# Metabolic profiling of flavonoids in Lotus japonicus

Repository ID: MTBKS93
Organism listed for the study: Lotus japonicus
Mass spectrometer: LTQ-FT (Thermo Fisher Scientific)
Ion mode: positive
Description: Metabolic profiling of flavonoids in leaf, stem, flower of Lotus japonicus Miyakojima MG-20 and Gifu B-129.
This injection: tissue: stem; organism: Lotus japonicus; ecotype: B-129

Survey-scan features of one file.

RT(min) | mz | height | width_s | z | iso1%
34.40 | 317.614 | 2.2e4 | 10 | 2 | 65
34.40 | 1261.516 | 1.6e4 | 11 | 1 | 85
34.40 | 643.178 | 1.5e4 | 8 | 2 | 82
34.40 | 781.291 | 1.4e4 | 7 | 1 | 35
34.40 | 911.218 | 9.1e3 | 7 | 2 | 86
34.40 | 311.128 | 8.9e3 | 11 | - | -
34.41 | 309.998 | 1.9e4 | 24 | - | -
34.41 | 1137.033 | 1.1e4 | 10 | - | -
34.41 | 672.217 | 9.3e3 | 8 | 2 | 82
34.43 | 947.328 | 3.2e4 | 8 | 1 | 42
34.43 | 510.218 | 2.7e4 | 8 | 1 | 20
34.43 | 490.228 | 2.3e4 | 11 | 1 | 23
34.43 | 249.206 | 2.0e4 | 19 | - | -
34.43 | 495.184 | 1.6e4 | 9 | 1 | 26
34.43 | 1162.454 | 1.0e4 | 7 | 1 | 42
34.43 | 211.746 | 8.8e3 | 11 | 3 | 47
34.45 | 493.192 | 1.9e4 | 9 | - | -
34.45 | 515.173 | 1.5e4 | 11 | - | -
34.46 | 295.092 | 1.9e4 | 12 | - | -
34.48 | 475.217 | 1.8e4 | 12 | 1 | 29
34.51 | 235.180 | 2.1e4 | 11 | - | -
34.53 | 477.197 | 1.2e4 | 9 | - | -
34.55 | 376.038 | 3.7e4 | 30 | - | -
34.55 | 732.307 | 2.0e4 | 8 | - | -
34.55 | 308.001 | 1.9e4 | 70 | - | -
34.55 | 494.250 | 1.0e4 | 4 | - | -
34.56 | 481.097 | 2.7e4 | 10 | 1 | 21
34.56 | 765.223 | 9.9e3 | 10 | 1 | 35
34.58 | 433.122 | 2.0e4 | 9 | 1 | 18
34.59 | 459.215 | 1.9e4 | 5 | - | -
34.59 | 428.166 | 1.7e4 | 9 | - | -
34.59 | 309.998 | 1.6e4 | 8 | - | -
34.61 | 229.612 | 8.9e3 | 10 | 2 | 22
34.63 | 539.146 | 2.0e4 | 9 | 1 | 21
34.63 | 499.206 | 1.7e4 | 9 | 1 | 19
34.63 | 247.130 | 1.2e4 | 7 | 2 | 23
34.63 | 229.611 | 9.7e3 | 10 | 2 | 20
34.64 | 531.152 | 1.9e4 | 10 | 1 | 27
34.66 | 378.035 | 3.6e4 | 36 | - | -
34.66 | 249.206 | 2.0e4 | 7 | - | -
34.66 | 514.218 | 1.2e4 | 13 | 1 | 28
34.66 | 247.130 | 9.7e3 | 9 | 2 | 28
34.68 | 955.247 | 1.6e4 | 11 | 1 | 46
34.73 | 235.180 | 2.4e4 | 10 | - | -
34.74 | 740.269 | 1.8e4 | 9 | - | -
34.74 | 405.208 | 8.7e3 | 37 | - | -
34.78 | 433.113 | 3.4e4 | 10 | 1 | 22
34.78 | 271.188 | 2.8e4 | 11 | - | -
34.78 | 249.206 | 2.2e4 | 9 | - | -
34.78 | 814.275 | 1.5e4 | 8 | 1 | 45
34.78 | 549.230 | 8.7e3 | 14 | - | -
34.79 | 282.575 | 2.5e4 | 9 | 2 | 50
34.83 | 308.000 | 2.0e4 | 25 | - | -
34.83 | 309.997 | 1.7e4 | 11 | - | -
34.83 | 304.641 | 8.9e3 | 81 | - | -
34.84 | 1238.578 | 1.8e4 | 8 | 1 | 65
34.86 | 595.166 | 3.3e4 | 9 | 1 | 29
34.86 | 548.227 | 2.1e4 | 52 | - | -
34.86 | 576.228 | 1.2e4 | 9 | - | -
34.86 | 925.237 | 9.4e3 | 8 | - | -
34.88 | 903.254 | 3.5e4 | 8 | 1 | 39
34.88 | 446.166 | 1.3e4 | 10 | 1 | 25
34.88 | 508.239 | 9.2e3 | 11 | - | -
34.89 | 896.200 | 3.1e4 | 10 | 1 | 44
34.89 | 705.236 | 1.4e4 | 10 | 1 | 38
34.89 | 475.217 | 1.1e4 | 18 | - | -
34.91 | 700.281 | 3.3e4 | 9 | 1 | 33
34.91 | 309.997 | 1.9e4 | 4 | - | -
34.91 | 558.313 | 1.0e4 | 10 | - | -
34.93 | 235.180 | 2.4e4 | 9 | 1 | 19
34.94 | 376.038 | 3.5e4 | 25 | - | -
34.94 | 249.206 | 2.0e4 | 5 | - | -
34.94 | 564.192 | 1.6e4 | 9 | 1 | 29
34.94 | 784.265 | 1.5e4 | 8 | 1 | 36
34.96 | 665.244 | 1.8e4 | 10 | - | -
34.96 | 419.170 | 9.9e3 | 8 | - | -
34.96 | 401.159 | 9.2e3 | 9 | - | -
34.96 | 387.141 | 8.8e3 | 9 | 2 | 35
34.98 | 571.236 | 3.7e4 | 10 | 1 | 34
34.98 | 811.228 | 1.1e4 | 8 | - | -
34.98 | 846.266 | 1.1e4 | 10 | - | -
34.98 | 769.276 | 9.8e3 | 11 | - | -
34.99 | 589.247 | 3.7e4 | 13 | 1 | 25
34.99 | 805.295 | 2.0e4 | 12 | - | -
34.99 | 791.257 | 2.0e4 | 8 | 1 | 44
34.99 | 492.244 | 1.6e4 | 17 | - | -
34.99 | 305.581 | 1.5e4 | 10 | - | -
35.01 | 751.265 | 2.2e4 | 10 | 1 | 39
35.01 | 449.108 | 1.4e4 | 9 | 1 | 32
35.01 | 305.582 | 1.0e4 | 9 | 2 | 24
35.03 | 786.302 | 3.3e4 | 10 | 1 | 40
35.03 | 309.997 | 1.8e4 | 7 | - | -
35.03 | 497.199 | 8.9e3 | 20 | - | -
35.04 | 547.163 | 3.5e4 | 11 | 1 | 25
35.04 | 542.198 | 1.3e4 | 11 | 1 | 25
35.04 | 769.255 | 1.2e4 | 12 | - | -
35.04 | 579.101 | 9.8e3 | 10 | - | -
35.06 | 539.233 | 2.2e4 | 9 | 1 | 18
35.06 | 506.187 | 1.2e4 | 8 | - | -
35.07 | 809.247 | 3.1e4 | 13 | 1 | 37
35.09 | 235.180 | 2.4e4 | 9 | - | -
35.09 | 482.223 | 1.2e4 | 11 | - | -
35.11 | 933.265 | 1.9e4 | 8 | 1 | 34
35.11 | 911.280 | 1.8e4 | 9 | 1 | 51
35.11 | 526.218 | 1.5e4 | 11 | 1 | 26
35.12 | 566.281 | 9.2e3 | 16 | - | -
35.16 | 235.180 | 2.1e4 | 5 | - | -
35.18 | 763.205 | 1.9e4 | 8 | 1 | 39
35.19 | 934.281 | 1.4e4 | 8 | - | -
35.19 | 655.198 | 1.4e4 | 11 | 1 | 32
35.19 | 867.164 | 1.0e4 | 10 | 1 | 39
35.21 | 309.998 | 2.1e4 | 11 | - | -
35.21 | 810.391 | 1.2e4 | 453 | - | -
35.21 | 415.136 | 1.0e4 | 7 | 2 | 36
35.23 | 832.289 | 1.8e4 | 10 | 1 | 53
35.23 | 297.097 | 1.1e4 | 6 | - | -
35.23 | 433.113 | 1.0e4 | 10 | - | -
35.23 | 837.244 | 9.6e3 | 8 | 1 | 43
35.23 | 397.618 | 9.5e3 | 8 | 2 | 28
35.24 | 797.252 | 1.1e4 | 7 | 1 | 51
35.26 | 862.297 | 3.2e4 | 10 | 1 | 41
35.28 | 762.185 | 1.4e4 | 7 | 1 | 35
35.28 | 867.253 | 1.3e4 | 11 | - | -
35.28 | 845.271 | 1.2e4 | 12 | 1 | 37
35.29 | 271.188 | 2.7e4 | 13 | - | -
35.29 | 894.248 | 1.1e4 | 9 | 1 | 53
35.31 | 1151.547 | 2.9e4 | 41 | - | -
35.33 | 837.153 | 1.7e4 | 8 | 1 | 39
35.33 | 400.131 | 1.2e4 | 7 | 2 | 39
35.33 | 744.270 | 1.0e4 | 8 | 1 | 35
35.33 | 735.212 | 9.0e3 | 11 | 1 | 39
35.34 | 309.997 | 1.8e4 | 11 | - | -
35.34 | 382.612 | 1.4e4 | 10 | 2 | 36
35.34 | 565.155 | 1.0e4 | 9 | - | -
35.36 | 308.000 | 1.8e4 | 8 | - | -
35.36 | 547.238 | 9.0e3 | 11 | - | -
35.38 | 1003.328 | 2.3e4 | 10 | 1 | 51
35.38 | 1152.550 | 1.7e4 | 41 | - | -
35.41 | 235.180 | 2.2e4 | 15 | 1 | 23
35.43 | 683.292 | 1.9e4 | 11 | 1 | 35
35.46 | 309.997 | 1.8e4 | 8 | - | -
35.46 | 600.264 | 1.0e4 | 7 | 1 | 33
35.46 | 625.176 | 1.0e4 | 8 | 1 | 36
35.49 | 557.257 | 2.8e4 | 9 | 1 | 31
35.49 | 517.264 | 2.8e4 | 9 | 1 | 25
35.49 | 535.275 | 9.7e3 | 9 | 1 | 37
35.51 | 552.301 | 3.6e4 | 8 | 1 | 25
35.51 | 599.184 | 1.4e4 | 8 | 1 | 26
35.51 | 483.243 | 9.0e3 | 7 | - | -
35.53 | 621.179 | 1.7e4 | 8 | 1 | 33
35.55 | 540.947 | 9.0e3 | 14 | - | -
35.56 | 617.220 | 9.1e3 | 9 | 1 | 61
35.60 | 802.276 | 1.2e4 | 10 | 1 | 41
35.60 | 785.249 | 1.0e4 | 10 | - | -
35.60 | 612.265 | 9.8e3 | 9 | 1 | 32
35.61 | 309.998 | 2.0e4 | 13 | - | -
35.61 | 308.000 | 1.9e4 | 16 | - | -
35.61 | 660.307 | 1.4e4 | 10 | 1 | 31
35.61 | 665.262 | 1.1e4 | 9 | 1 | 33
35.63 | 1063.376 | 1.2e4 | 7 | 1 | 57
35.63 | 576.228 | 1.0e4 | 9 | - | -
35.63 | 540.244 | 9.3e3 | 9 | - | -
35.64 | 503.182 | 1.7e4 | 8 | 1 | 25
35.66 | 340.583 | 2.8e4 | 9 | 2 | 32
35.66 | 510.179 | 1.8e4 | 9 | 1 | 26
35.66 | 340.580 | 1.2e4 | 10 | 2 | 34
35.66 | 915.350 | 9.6e3 | 9 | - | -
35.68 | 235.180 | 2.0e4 | 15 | 1 | 28
35.68 | 706.328 | 1.3e4 | 9 | 1 | 40
35.68 | 899.294 | 1.2e4 | 8 | 1 | 60
35.68 | 894.338 | 9.5e3 | 7 | - | -
35.69 | 271.188 | 2.7e4 | 36 | - | -
35.69 | 374.139 | 1.2e4 | 7 | - | -
35.73 | 670.234 | 3.7e4 | 11 | 1 | 41
35.73 | 640.223 | 2.5e4 | 12 | 1 | 26
35.73 | 447.222 | 2.3e4 | 9 | 1 | 23
35.73 | 675.189 | 2.1e4 | 12 | 1 | 30
35.73 | 635.197 | 1.9e4 | 10 | 1 | 32
35.73 | 526.218 | 1.6e4 | 9 | - | -
35.73 | 605.186 | 1.4e4 | 10 | 1 | 27
35.73 | 681.276 | 1.4e4 | 11 | 1 | 42
35.73 | 645.179 | 1.4e4 | 11 | - | -
35.73 | 735.211 | 1.2e4 | 7 | - | -
35.74 | 376.038 | 3.7e4 | 33 | - | -
35.74 | 429.212 | 1.7e4 | 7 | - | -
35.74 | 487.206 | 1.2e4 | 6 | 1 | 27
35.74 | 751.175 | 1.0e4 | 10 | - | -
35.76 | 624.286 | 1.2e4 | 10 | - | -
35.76 | 767.147 | 1.0e4 | 9 | 1 | 38
35.78 | 561.839 | 1.2e4 | 170 | - | -
35.78 | 460.058 | 1.2e4 | 13 | - | -
35.78 | 285.170 | 1.0e4 | 9 | - | -
35.79 | 308.000 | 1.7e4 | 6 | - | -
35.79 | 452.064 | 1.1e4 | 14 | - | -
35.79 | 569.320 | 9.4e3 | 8 | - | -
35.81 | 235.180 | 2.2e4 | 13 | - | -
35.82 | 684.249 | 9.3e3 | 7 | - | -
35.84 | 447.128 | 1.2e4 | 8 | - | -
35.86 | 549.123 | 3.0e4 | 8 | 1 | 30
35.87 | 308.000 | 1.7e4 | 5 | - | -
